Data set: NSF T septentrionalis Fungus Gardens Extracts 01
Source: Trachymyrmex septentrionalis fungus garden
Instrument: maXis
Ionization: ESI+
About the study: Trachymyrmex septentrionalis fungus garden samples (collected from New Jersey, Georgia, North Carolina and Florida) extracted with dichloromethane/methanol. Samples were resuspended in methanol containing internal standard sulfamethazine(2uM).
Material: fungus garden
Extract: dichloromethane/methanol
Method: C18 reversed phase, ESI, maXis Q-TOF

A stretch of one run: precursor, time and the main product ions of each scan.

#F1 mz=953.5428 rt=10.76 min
mz_array = np.array([406.1841, 415.1772, 563.2288, 564.2296, 619.2907, 620.2953, 675.3532, 676.3593, 731.4187, 732.4265])
intensity_array = np.array([16.5, 25.8, 100.0, 39.5, 88.6, 21.8, 64.1, 23.8, 48.0, 22.0])

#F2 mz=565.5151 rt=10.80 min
mz_array = np.array([212.1649, 240.1282, 264.2666, 282.2799, 283.2828, 285.1563, 310.3061, 311.3099, 563.4984, 565.5172])
intensity_array = np.array([3.4, 4.5, 6.2, 4.5, 4.3, 3.5, 7.2, 4.8, 10.8, 100.0])

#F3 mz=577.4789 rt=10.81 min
mz_array = np.array([222.0723, 229.1559, 268.9792, 481.3971, 560.4954, 574.5612, 575.3942, 575.4557, 575.5033, 577.4775])
intensity_array = np.array([8.1, 11.1, 6.4, 6.3, 7.9, 6.6, 9.3, 9.4, 10.6, 100.0])

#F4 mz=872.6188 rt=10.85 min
mz_array = np.array([362.1678, 363.1724, 380.1701, 533.2493, 592.2687, 593.2737, 594.2816, 812.6024, 870.6043, 872.6235])
intensity_array = np.array([11.5, 5.7, 5.4, 16.0, 10.2, 30.7, 17.1, 7.4, 12.9, 100.0])

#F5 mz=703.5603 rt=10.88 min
mz_array = np.array([563.4985, 564.5100, 579.3625, 579.9836, 589.4771, 682.5596, 686.5193, 686.5491, 691.4778, 703.5638])
intensity_array = np.array([63.0, 34.2, 24.2, 16.9, 42.1, 18.4, 16.8, 21.5, 16.9, 100.0])

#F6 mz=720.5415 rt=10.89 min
mz_array = np.array([436.2667, 549.3992, 577.5132, 579.3580, 608.4195, 609.4176, 703.4811, 705.5032, 706.4960, 720.5391])
intensity_array = np.array([9.3, 6.5, 11.1, 31.9, 62.5, 32.1, 7.1, 18.0, 10.9, 100.0])

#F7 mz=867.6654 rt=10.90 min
mz_array = np.array([316.1521, 362.1592, 363.1630, 380.1675, 381.1654, 436.2361, 593.2737, 864.6498, 865.6159, 867.6532])
intensity_array = np.array([28.1, 100.0, 96.7, 61.0, 24.1, 22.7, 91.0, 32.5, 45.8, 32.0])

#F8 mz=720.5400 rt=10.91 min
mz_array = np.array([453.2257, 496.2923, 577.5214, 579.3610, 580.3611, 608.4163, 609.4235, 705.5004, 706.5007, 720.5426])
intensity_array = np.array([14.9, 11.3, 19.2, 63.3, 15.2, 43.9, 17.7, 63.6, 20.4, 100.0])

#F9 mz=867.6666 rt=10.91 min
mz_array = np.array([334.1626, 360.1425, 362.1580, 363.1653, 380.1658, 533.2424, 592.2675, 593.2749, 864.6614, 865.6618])
intensity_array = np.array([9.7, 18.5, 54.4, 11.7, 17.8, 12.1, 22.3, 100.0, 15.5, 10.4])

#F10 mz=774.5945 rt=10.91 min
mz_array = np.array([219.1694, 249.0747, 356.0804, 511.3535, 512.3621, 555.4210, 693.9920, 721.5407, 772.5510, 774.5918])
intensity_array = np.array([29.1, 31.3, 31.3, 100.0, 95.2, 62.0, 39.6, 36.7, 38.0, 89.6])

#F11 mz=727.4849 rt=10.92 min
mz_array = np.array([196.0647, 224.0869, 246.1121, 255.2093, 563.4945, 585.4879, 725.4778, 725.5338, 725.5954, 727.4786])
intensity_array = np.array([9.1, 6.7, 6.1, 7.3, 7.5, 7.5, 9.5, 7.9, 6.2, 100.0])

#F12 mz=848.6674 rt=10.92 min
mz_array = np.array([380.1678, 579.3574, 705.5093, 706.4963, 707.5063, 808.0060, 809.0009, 831.6475, 832.6486, 833.6624])
intensity_array = np.array([12.7, 20.8, 52.1, 44.1, 20.3, 100.0, 18.4, 24.2, 29.2, 12.7])

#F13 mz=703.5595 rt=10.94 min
mz_array = np.array([188.1509, 327.0855, 453.2166, 563.5012, 564.5039, 565.5082, 579.3666, 580.3611, 589.4853, 703.5656])
intensity_array = np.array([12.3, 19.7, 47.1, 38.3, 17.3, 14.8, 44.7, 23.0, 24.7, 100.0])

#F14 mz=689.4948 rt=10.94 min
mz_array = np.array([327.0883, 453.2150, 465.2516, 565.3454, 575.4996, 577.3711, 578.3676, 579.3553, 687.5822, 689.4937])
intensity_array = np.array([7.7, 8.4, 11.1, 26.6, 9.3, 27.1, 12.8, 13.4, 7.3, 100.0])

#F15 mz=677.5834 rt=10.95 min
mz_array = np.array([349.2880, 367.2999, 377.3164, 385.3031, 395.3218, 397.3453, 403.3142, 411.3529, 551.3329, 675.5201])
intensity_array = np.array([64.6, 30.9, 82.4, 100.0, 60.9, 21.4, 47.1, 19.9, 19.2, 29.0])

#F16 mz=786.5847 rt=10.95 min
mz_array = np.array([184.0701, 309.2808, 310.2854, 575.5014, 577.5394, 670.5344, 725.5063, 755.6415, 784.5712, 786.5827])
intensity_array = np.array([9.3, 8.4, 9.2, 6.5, 4.2, 4.3, 4.8, 4.0, 10.4, 100.0])

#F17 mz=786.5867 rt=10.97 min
mz_array = np.array([279.0849, 309.2758, 363.2194, 672.4431, 674.4573, 728.4628, 784.4942, 784.5690, 784.7711, 786.5835])
intensity_array = np.array([7.7, 11.9, 4.1, 4.7, 5.4, 4.4, 4.5, 16.3, 5.5, 100.0])

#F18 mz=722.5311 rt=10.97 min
mz_array = np.array([235.0966, 453.2234, 454.2262, 579.3571, 580.3609, 703.4850, 705.4976, 706.5016, 719.5860, 720.5431])
intensity_array = np.array([7.0, 9.0, 11.7, 50.2, 20.1, 6.6, 100.0, 30.4, 8.2, 13.4])

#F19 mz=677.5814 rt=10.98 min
mz_array = np.array([235.2062, 349.2855, 359.3018, 367.2943, 368.2797, 377.3187, 378.3163, 385.3015, 395.3286, 403.3165])
intensity_array = np.array([27.3, 60.4, 40.8, 81.2, 34.8, 59.8, 32.3, 68.6, 37.4, 100.0])

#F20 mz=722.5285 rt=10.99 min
mz_array = np.array([327.0760, 453.2248, 454.2223, 577.3323, 579.3645, 580.3635, 705.4981, 706.4975, 707.4932, 720.6107])
intensity_array = np.array([18.6, 10.5, 12.8, 11.4, 47.1, 35.4, 100.0, 36.0, 10.5, 29.0])

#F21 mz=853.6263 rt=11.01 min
mz_array = np.array([282.1006, 338.1599, 595.4410, 707.5058, 795.6319, 808.0013, 808.9999, 849.5670, 851.7401, 853.6200])
intensity_array = np.array([8.3, 6.0, 4.6, 6.1, 4.7, 31.6, 5.6, 6.8, 4.6, 100.0])

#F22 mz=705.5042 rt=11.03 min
mz_array = np.array([453.2186, 563.4985, 565.3384, 579.3606, 580.3593, 589.4863, 685.5577, 691.4772, 703.5560, 705.4958])
intensity_array = np.array([43.8, 32.0, 21.9, 68.9, 19.6, 19.6, 19.5, 20.1, 100.0, 89.3])

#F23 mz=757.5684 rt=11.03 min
mz_array = np.array([184.0856, 197.0798, 499.3575, 645.4488, 646.4429, 714.4705, 725.5502, 754.5943, 755.6783, 757.5677])
intensity_array = np.array([4.9, 4.8, 4.8, 5.8, 6.3, 5.2, 4.6, 6.3, 10.2, 100.0])

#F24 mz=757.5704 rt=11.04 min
mz_array = np.array([184.0731, 185.0777, 404.2666, 407.3391, 417.3654, 475.3135, 628.4955, 645.4492, 755.5845, 757.5676])
intensity_array = np.array([12.6, 8.7, 7.8, 8.5, 9.1, 8.1, 10.7, 10.3, 18.2, 100.0])

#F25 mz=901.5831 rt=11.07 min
mz_array = np.array([591.2595, 592.2639, 609.2717, 623.2834, 624.2910, 625.2291, 869.5528, 870.5521, 885.5552, 901.5767])
intensity_array = np.array([100.0, 43.2, 32.1, 40.7, 17.8, 12.4, 11.0, 12.1, 17.3, 19.3])

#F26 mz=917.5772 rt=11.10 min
mz_array = np.array([565.2449, 579.2623, 580.2635, 593.2793, 607.2488, 639.2788, 640.2858, 903.5722, 914.6785, 917.5781])
intensity_array = np.array([11.1, 24.9, 13.1, 13.0, 12.8, 100.0, 36.0, 10.9, 9.5, 99.4])

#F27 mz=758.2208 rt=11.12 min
mz_array = np.array([225.0427, 239.0952, 281.0496, 299.0616, 341.0159, 355.0690, 359.0288, 415.0352, 416.0368, 429.0872])
intensity_array = np.array([33.1, 34.4, 23.6, 100.0, 29.2, 33.3, 36.7, 41.6, 25.4, 22.8])

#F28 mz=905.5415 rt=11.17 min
mz_array = np.array([549.2145, 607.2607, 609.2303, 610.2325, 626.2281, 627.2432, 732.3867, 901.5607, 902.5427, 903.7251])
intensity_array = np.array([16.8, 17.8, 100.0, 47.1, 19.8, 56.5, 17.2, 17.3, 17.2, 21.3])

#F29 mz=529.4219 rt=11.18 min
mz_array = np.array([177.0849, 215.1045, 247.2409, 439.2523, 497.3944, 498.4026, 498.5073, 499.4055, 527.4915, 529.4227])
intensity_array = np.array([11.3, 7.4, 10.1, 10.2, 65.7, 26.5, 11.2, 9.1, 7.8, 100.0])

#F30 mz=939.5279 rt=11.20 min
mz_array = np.array([233.1107, 629.2293, 629.2600, 643.2146, 661.2283, 662.2256, 936.7589, 937.6562, 937.7539, 939.5405])
intensity_array = np.array([26.4, 19.4, 21.4, 23.2, 100.0, 54.8, 17.8, 26.0, 29.1, 62.7])

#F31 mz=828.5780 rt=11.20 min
mz_array = np.array([245.2283, 479.3483, 579.3520, 579.3829, 632.5927, 650.6144, 651.6214, 705.5011, 706.5060, 825.6284])
intensity_array = np.array([28.5, 15.2, 16.6, 15.5, 15.6, 20.3, 23.4, 100.0, 69.3, 15.0])

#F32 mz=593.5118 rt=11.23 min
mz_array = np.array([191.0858, 213.0798, 283.1630, 324.3172, 520.2291, 534.2508, 543.4960, 549.2823, 591.5169, 593.5087])
intensity_array = np.array([4.2, 4.2, 4.5, 5.1, 5.6, 4.4, 4.5, 4.7, 16.8, 100.0])

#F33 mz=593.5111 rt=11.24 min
mz_array = np.array([183.0303, 282.2755, 310.2986, 328.3473, 428.2726, 460.2395, 555.4332, 590.5588, 591.5325, 593.5148])
intensity_array = np.array([4.0, 5.6, 4.1, 4.4, 4.1, 4.1, 4.0, 4.9, 24.9, 100.0])

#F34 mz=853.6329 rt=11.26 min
mz_array = np.array([356.0676, 600.0709, 706.5078, 707.5056, 808.0019, 809.0042, 849.6429, 851.5432, 851.5954, 853.6294])
intensity_array = np.array([2.8, 3.2, 8.0, 4.3, 5.9, 5.8, 3.1, 5.6, 3.9, 100.0])

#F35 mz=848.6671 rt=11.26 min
mz_array = np.array([579.3531, 580.3669, 705.5016, 706.5057, 707.5043, 787.6674, 808.0007, 831.6586, 832.6406, 846.7147])
intensity_array = np.array([10.6, 10.3, 100.0, 45.7, 20.6, 7.6, 35.2, 22.9, 22.0, 11.7])

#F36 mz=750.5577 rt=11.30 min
mz_array = np.array([257.1101, 453.2189, 543.3284, 579.3550, 705.5010, 706.5011, 715.5959, 734.5174, 748.5200, 748.5822])
intensity_array = np.array([11.3, 18.4, 12.0, 30.7, 100.0, 11.1, 10.1, 15.7, 11.4, 23.2])

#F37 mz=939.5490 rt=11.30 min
mz_array = np.array([283.2565, 311.2949, 629.2349, 629.2739, 661.2306, 662.2237, 663.2513, 936.6005, 937.5777, 937.7455])
intensity_array = np.array([26.5, 25.6, 46.9, 36.7, 100.0, 42.7, 23.2, 40.2, 54.3, 65.5])

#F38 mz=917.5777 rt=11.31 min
mz_array = np.array([503.2455, 579.2563, 580.2623, 607.2532, 639.2769, 640.2871, 885.5527, 886.5570, 887.5619, 917.5812])
intensity_array = np.array([20.4, 38.4, 25.4, 31.5, 100.0, 33.3, 95.2, 42.8, 21.0, 78.4])

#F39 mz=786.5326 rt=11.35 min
mz_array = np.array([439.2020, 495.2631, 496.2646, 551.3268, 552.3352, 553.3322, 607.3885, 608.3998, 663.4518, 664.4535])
intensity_array = np.array([13.9, 55.8, 15.5, 100.0, 42.8, 18.7, 87.9, 34.6, 23.1, 29.1])

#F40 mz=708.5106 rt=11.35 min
mz_array = np.array([453.2189, 495.2647, 496.2634, 551.3282, 552.3315, 579.3611, 580.3603, 607.3950, 608.3985, 706.4995])
intensity_array = np.array([24.5, 84.6, 26.7, 99.6, 45.3, 40.6, 23.5, 100.0, 28.3, 28.1])

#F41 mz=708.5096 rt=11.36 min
mz_array = np.array([327.0765, 495.2652, 496.2696, 551.3260, 552.3253, 579.3555, 607.3908, 608.3926, 663.4600, 705.5011])
intensity_array = np.array([25.9, 46.1, 26.3, 100.0, 36.8, 44.8, 78.9, 33.1, 35.5, 28.3])

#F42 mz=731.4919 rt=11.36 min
mz_array = np.array([197.0832, 198.0872, 235.0953, 236.0964, 607.3807, 686.4375, 687.4402, 727.4857, 728.4837, 729.4915])
intensity_array = np.array([6.0, 6.8, 13.1, 6.6, 9.1, 21.0, 13.6, 37.7, 100.0, 26.9])

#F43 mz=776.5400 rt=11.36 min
mz_array = np.array([495.2650, 551.3258, 551.3718, 552.3365, 607.3878, 608.3833, 609.3915, 663.4528, 664.4537, 693.9808])
intensity_array = np.array([44.4, 61.7, 12.4, 32.8, 100.0, 24.2, 12.3, 21.9, 23.5, 16.2])

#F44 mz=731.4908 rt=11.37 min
mz_array = np.array([197.0789, 235.0952, 236.0992, 495.2650, 551.3282, 686.4284, 687.4380, 727.4798, 728.4862, 729.4874])
intensity_array = np.array([8.6, 11.7, 7.1, 5.3, 6.8, 5.7, 23.4, 51.8, 100.0, 51.0])

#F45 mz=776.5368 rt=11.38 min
mz_array = np.array([495.2652, 551.3266, 552.3257, 607.3945, 608.4003, 609.3943, 615.4962, 663.4576, 664.4592, 693.9928])
intensity_array = np.array([10.1, 72.7, 25.1, 100.0, 20.3, 12.0, 8.8, 44.1, 15.6, 20.7])

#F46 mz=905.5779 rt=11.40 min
mz_array = np.array([355.0688, 429.0940, 591.2626, 592.2683, 607.2598, 608.2551, 609.2701, 903.5914, 903.6976, 905.5727])
intensity_array = np.array([12.5, 16.0, 15.3, 16.5, 9.1, 10.4, 12.5, 18.7, 20.1, 100.0])

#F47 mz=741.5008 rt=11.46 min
mz_array = np.array([264.1175, 462.3033, 468.2510, 492.6519, 599.5021, 600.5148, 739.4683, 739.5021, 739.6938, 741.5055])
intensity_array = np.array([12.7, 8.1, 7.0, 7.3, 8.1, 7.4, 14.1, 9.4, 9.5, 100.0])

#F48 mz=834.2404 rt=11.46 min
mz_array = np.array([239.0903, 299.0629, 300.0678, 355.0703, 359.0283, 415.0387, 579.3677, 705.5041, 707.5193, 831.6479])
intensity_array = np.array([54.7, 61.3, 45.4, 65.4, 57.6, 40.7, 57.8, 100.0, 38.7, 33.8])

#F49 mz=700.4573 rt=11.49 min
mz_array = np.array([201.1656, 236.0165, 365.2503, 447.3188, 579.3560, 587.5085, 589.4719, 680.6883, 698.4340, 698.5488])
intensity_array = np.array([32.3, 60.1, 33.4, 100.0, 53.3, 37.5, 73.2, 34.4, 61.5, 40.6])

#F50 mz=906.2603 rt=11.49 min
mz_array = np.array([239.0940, 299.0587, 341.0131, 342.0197, 355.0706, 356.0677, 359.0273, 429.0919, 624.2518, 625.2628])
intensity_array = np.array([60.8, 34.3, 31.8, 21.1, 100.0, 29.1, 60.5, 50.5, 23.0, 28.0])

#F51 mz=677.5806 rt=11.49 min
mz_array = np.array([368.2793, 377.3166, 379.3239, 385.3053, 386.2878, 395.3301, 403.3140, 495.2610, 551.3408, 607.3852])
intensity_array = np.array([34.1, 36.1, 33.1, 95.0, 38.6, 55.6, 33.1, 100.0, 51.4, 60.7])

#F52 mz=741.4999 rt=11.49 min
mz_array = np.array([197.1291, 211.0747, 335.1396, 349.3391, 370.2157, 416.2128, 576.5421, 721.5231, 739.5848, 741.4967])
intensity_array = np.array([10.6, 11.3, 10.0, 11.2, 14.5, 10.6, 11.4, 10.3, 28.0, 100.0])

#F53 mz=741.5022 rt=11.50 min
mz_array = np.array([231.1795, 241.1464, 269.2285, 317.2058, 331.1824, 593.3720, 599.4974, 603.5274, 660.4542, 741.4955])
intensity_array = np.array([5.6, 8.3, 5.8, 7.0, 7.5, 7.0, 8.3, 5.7, 8.3, 100.0])

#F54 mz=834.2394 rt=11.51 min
mz_array = np.array([225.0422, 281.0509, 299.0631, 355.0674, 356.0706, 357.0665, 415.0292, 580.3534, 705.4993, 706.4932])
intensity_array = np.array([15.6, 30.7, 35.6, 100.0, 21.7, 17.1, 21.2, 16.3, 65.1, 30.6])

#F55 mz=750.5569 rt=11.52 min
mz_array = np.array([453.2129, 503.3154, 579.3621, 580.3718, 653.3458, 705.4983, 706.5050, 707.5191, 708.5084, 748.5413])
intensity_array = np.array([13.4, 9.2, 17.2, 11.9, 9.4, 100.0, 59.4, 7.6, 8.2, 10.9])

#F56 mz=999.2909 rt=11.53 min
mz_array = np.array([285.0117, 299.0600, 355.0715, 356.0688, 357.0651, 359.0345, 371.1003, 372.0995, 429.0873, 430.0848])
intensity_array = np.array([17.2, 40.6, 100.0, 25.6, 25.0, 26.9, 31.0, 27.6, 30.9, 19.2])

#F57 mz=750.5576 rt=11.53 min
mz_array = np.array([327.0815, 453.2135, 465.3405, 579.3604, 581.3698, 593.3828, 705.5089, 706.4980, 707.5014, 749.0118])
intensity_array = np.array([16.1, 38.6, 11.9, 48.2, 18.4, 11.9, 100.0, 32.9, 23.1, 12.2])

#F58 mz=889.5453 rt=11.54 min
mz_array = np.array([283.2599, 311.2923, 551.2228, 611.2477, 612.2563, 705.4930, 706.4957, 831.6367, 887.7170, 889.5529])
intensity_array = np.array([65.9, 33.9, 39.9, 87.5, 55.4, 76.5, 39.0, 29.9, 27.9, 100.0])

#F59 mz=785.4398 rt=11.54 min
mz_array = np.array([201.1611, 216.1750, 593.3710, 615.4965, 659.4987, 727.4805, 728.4802, 729.4734, 757.5162, 783.5555])
intensity_array = np.array([8.8, 13.4, 8.9, 10.3, 9.4, 100.0, 51.7, 21.8, 9.0, 9.1])

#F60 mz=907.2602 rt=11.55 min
mz_array = np.array([239.0958, 299.0599, 341.0170, 355.0688, 356.0720, 359.0284, 415.0386, 429.0869, 430.0849, 431.0892])
intensity_array = np.array([26.9, 43.9, 19.0, 100.0, 41.7, 52.2, 22.9, 45.2, 21.6, 20.4])
